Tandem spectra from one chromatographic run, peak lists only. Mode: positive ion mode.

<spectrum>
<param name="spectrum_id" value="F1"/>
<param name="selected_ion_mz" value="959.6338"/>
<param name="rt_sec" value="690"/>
<mz_array>959.640 957.654 823.542 766.500 765.495 708.441 707.457 679.470 649.422 621.410 591.373 533.327 505.330 475.284 417.248 389.249 365.111 200.123 157.124 117.091 99.083 87.048</mz_array>
<intensity_array>999 92 54 42 77 33 91 46 44 36 63 79 40 33 38 37 104 34 36 36 49 40</intensity_array>
</spectrum>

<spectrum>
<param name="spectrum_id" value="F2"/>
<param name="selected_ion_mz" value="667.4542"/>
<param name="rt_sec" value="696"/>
<mz_array>667.446 651.758 622.431 622.017 447.299 365.107</mz_array>
<intensity_array>999 56 55 65 52 195</intensity_array>
</spectrum>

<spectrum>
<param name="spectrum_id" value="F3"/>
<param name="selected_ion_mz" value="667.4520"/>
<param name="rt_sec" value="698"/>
<mz_array>667.448 568.861 563.378 505.340 481.313 475.288 467.299 447.291 438.292 423.259 417.245 409.768 409.264 390.253 389.245 380.246 365.105 203.055 117.093</mz_array>
<intensity_array>999 23 37 28 32 28 24 67 33 33 30 32 39 30 25 31 65 44 39</intensity_array>
</spectrum>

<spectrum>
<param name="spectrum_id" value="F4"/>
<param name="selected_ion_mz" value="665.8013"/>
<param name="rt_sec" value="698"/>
<mz_array>652.104 651.436 621.418 591.381 539.353 534.342 525.350 505.339 467.309 452.285 447.299 438.784 417.249 409.265 389.257 365.109</mz_array>
<intensity_array>334 359 607 388 409 384 326 343 607 355 784 314 347 999 446 904</intensity_array>
</spectrum>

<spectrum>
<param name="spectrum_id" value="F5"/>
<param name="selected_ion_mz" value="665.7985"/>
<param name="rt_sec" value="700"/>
<mz_array>663.460 662.218 651.770 651.437 622.413 621.425 591.376 583.902 564.379 563.373 533.331 505.334 475.287 467.811 467.310 447.291 438.283 409.765 409.263 389.249 380.249 366.107 365.220 365.110 351.226 186.125 140.070 99.083 87.046</mz_array>
<intensity_array>524 315 380 520 425 342 380 315 330 794 505 999 627 342 559 350 448 441 699 384 862 463 380 900 403 327 353 388 452</intensity_array>
</spectrum>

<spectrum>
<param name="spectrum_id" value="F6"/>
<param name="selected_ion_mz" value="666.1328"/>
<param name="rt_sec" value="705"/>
<mz_array>663.461 652.091 621.420 563.380 525.351 505.333 496.328 467.811 447.293 438.792 438.285 409.772 409.268 389.252 380.248 365.101 351.224 313.199 186.123 175.133 157.105</mz_array>
<intensity_array>344 462 936 705 462 609 495 336 554 663 474 458 995 684 558 999 714 432 340 411 332</intensity_array>
</spectrum>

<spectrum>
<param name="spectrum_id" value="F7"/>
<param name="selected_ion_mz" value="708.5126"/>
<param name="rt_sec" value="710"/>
<mz_array>708.510 705.803 705.467 687.478 665.452 664.456 663.455 609.397 608.396 607.392 553.333 552.332 551.329 497.277 496.271 495.266 440.214 439.204 365.106</mz_array>
<intensity_array>38 30 44 25 84 410 820 60 357 925 76 295 999 43 219 585 25 95 93</intensity_array>
</spectrum>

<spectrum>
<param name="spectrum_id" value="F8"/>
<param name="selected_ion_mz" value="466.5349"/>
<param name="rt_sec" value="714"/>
<mz_array>466.536 466.436</mz_array>
<intensity_array>999 35</intensity_array>
</spectrum>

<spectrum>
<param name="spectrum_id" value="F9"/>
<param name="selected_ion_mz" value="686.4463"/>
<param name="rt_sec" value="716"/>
<mz_array>686.447 684.437 683.424 679.450 671.118 670.778 650.417 621.420 591.372 563.376 539.336 533.327 525.352 496.348 481.304 475.288 452.291 447.297 438.790 438.286 423.767 417.242 380.248 365.110 337.100 313.208 175.134</mz_array>
<intensity_array>999 34 31 54 48 81 26 33 58 28 34 53 27 37 64 48 41 26 33 35 33 32 40 34 26 32 26</intensity_array>
</spectrum>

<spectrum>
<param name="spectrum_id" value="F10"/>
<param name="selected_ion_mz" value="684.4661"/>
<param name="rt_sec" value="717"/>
<mz_array>682.460 671.439 671.115 670.774 608.382 591.365 568.370 559.511 533.324 510.336 496.330 447.291 438.793 438.288 423.267 409.261 389.258 380.245 365.106 351.228</mz_array>
<intensity_array>498 461 563 571 371 534 432 538 420 465 660 620 428 501 432 567 636 489 999 457</intensity_array>
</spectrum>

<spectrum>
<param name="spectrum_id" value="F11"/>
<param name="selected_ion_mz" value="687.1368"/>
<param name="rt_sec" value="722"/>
<mz_array>687.135 685.437 679.465 621.415 563.374 554.360 525.846 525.346 505.328 496.833 496.332 467.310 447.286 438.792 438.293 409.270 389.257 380.249 371.248 365.107 313.197 215.143 175.139 157.121 140.071</mz_array>
<intensity_array>999 337 42 25 21 19 24 16 27 19 17 16 33 28 34 33 30 32 17 34 19 18 21 27 20</intensity_array>
</spectrum>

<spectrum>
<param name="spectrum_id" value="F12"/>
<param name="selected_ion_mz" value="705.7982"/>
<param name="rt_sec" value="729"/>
<mz_array>705.800 691.135 690.790 690.474 690.132 687.130 663.465 641.513 607.385 597.386 551.333 539.352 533.328 481.306 475.280 452.283 423.270 417.243 366.107 365.107</mz_array>
<intensity_array>999 51 35 32 42 47 61 33 50 30 38 40 52 52 41 46 51 47 30 117</intensity_array>
</spectrum>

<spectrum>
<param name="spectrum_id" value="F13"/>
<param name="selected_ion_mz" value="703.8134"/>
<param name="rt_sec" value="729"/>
<mz_array>701.404 700.810 690.461 649.424 591.387 533.328 510.826 481.307 475.289 452.792 452.290 417.249 394.244 365.103 157.123 87.048</mz_array>
<intensity_array>475 388 669 543 616 495 383 369 999 441 669 475 567 902 373 475</intensity_array>
</spectrum>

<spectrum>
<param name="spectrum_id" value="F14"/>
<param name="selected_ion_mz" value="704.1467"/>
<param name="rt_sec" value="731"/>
<mz_array>690.805 690.466 690.121 607.393 591.374 568.367 481.306 452.291 447.303 394.744 394.243 365.107 203.055</mz_array>
<intensity_array>267 413 293 197 195 283 442 230 195 204 238 999 230</intensity_array>
</spectrum>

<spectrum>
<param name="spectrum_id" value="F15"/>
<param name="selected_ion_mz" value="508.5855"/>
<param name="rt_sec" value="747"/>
<mz_array>508.583 203.055</mz_array>
<intensity_array>999 49</intensity_array>
</spectrum>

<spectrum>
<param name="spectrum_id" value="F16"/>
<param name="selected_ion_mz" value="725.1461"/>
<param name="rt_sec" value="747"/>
<mz_array>725.147 706.158 686.436 685.432 591.373 533.324 510.334 476.289 475.289 452.786 452.279 423.261 417.246 394.245 365.103 87.048</mz_array>
<intensity_array>999 49 152 228 91 59 59 49 48 57 52 74 110 72 95 53</intensity_array>
</spectrum>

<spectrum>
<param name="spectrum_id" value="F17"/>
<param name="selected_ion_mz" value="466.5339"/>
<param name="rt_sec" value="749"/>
<mz_array>466.538 466.387</mz_array>
<intensity_array>999 33</intensity_array>
</spectrum>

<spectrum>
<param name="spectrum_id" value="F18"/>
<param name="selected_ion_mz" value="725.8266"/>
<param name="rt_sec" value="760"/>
<mz_array>725.830 686.438 685.434 679.470 612.406 496.330 495.822 447.283 409.269 380.750</mz_array>
<intensity_array>999 96 197 62 67 61 43 52 42 52</intensity_array>
</spectrum>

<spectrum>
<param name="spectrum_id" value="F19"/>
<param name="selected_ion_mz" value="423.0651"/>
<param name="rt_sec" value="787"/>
<mz_array>367.113 366.112 365.107 204.054 203.054 185.045 90.976</mz_array>
<intensity_array>43 194 999 52 683 171 35</intensity_array>
</spectrum>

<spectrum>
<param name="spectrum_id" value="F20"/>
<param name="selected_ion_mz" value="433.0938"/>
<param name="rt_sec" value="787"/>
<mz_array>367.109 366.110 365.106 226.946 204.057 203.053 185.044 158.964 90.978</mz_array>
<intensity_array>37 150 999 26 29 458 174 39 30</intensity_array>
</spectrum>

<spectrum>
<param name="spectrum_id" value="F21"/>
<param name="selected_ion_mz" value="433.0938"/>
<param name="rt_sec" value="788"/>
<mz_array>367.106 366.111 365.106 268.063 252.876 226.953 204.055 203.053 185.042 184.889 158.965 90.978</mz_array>
<intensity_array>35 142 999 33 50 362 43 610 155 168 586 320</intensity_array>
</spectrum>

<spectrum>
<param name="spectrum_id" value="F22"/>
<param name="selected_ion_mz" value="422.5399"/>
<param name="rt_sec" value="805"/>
<mz_array>337.499 327.502 167.026 149.012 131.002</mz_array>
<intensity_array>184 257 224 999 800</intensity_array>
</spectrum>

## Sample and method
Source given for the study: food metagenome
Mass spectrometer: maXis
This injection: material: food and beverage; extract: ethanol; method: C18 RP-UHPLC, Bruker maXis Impact Q-TOF, positive mode LC-MS/MS
Title: Global Foodomics dataset 3500
Tags: food
MassIVE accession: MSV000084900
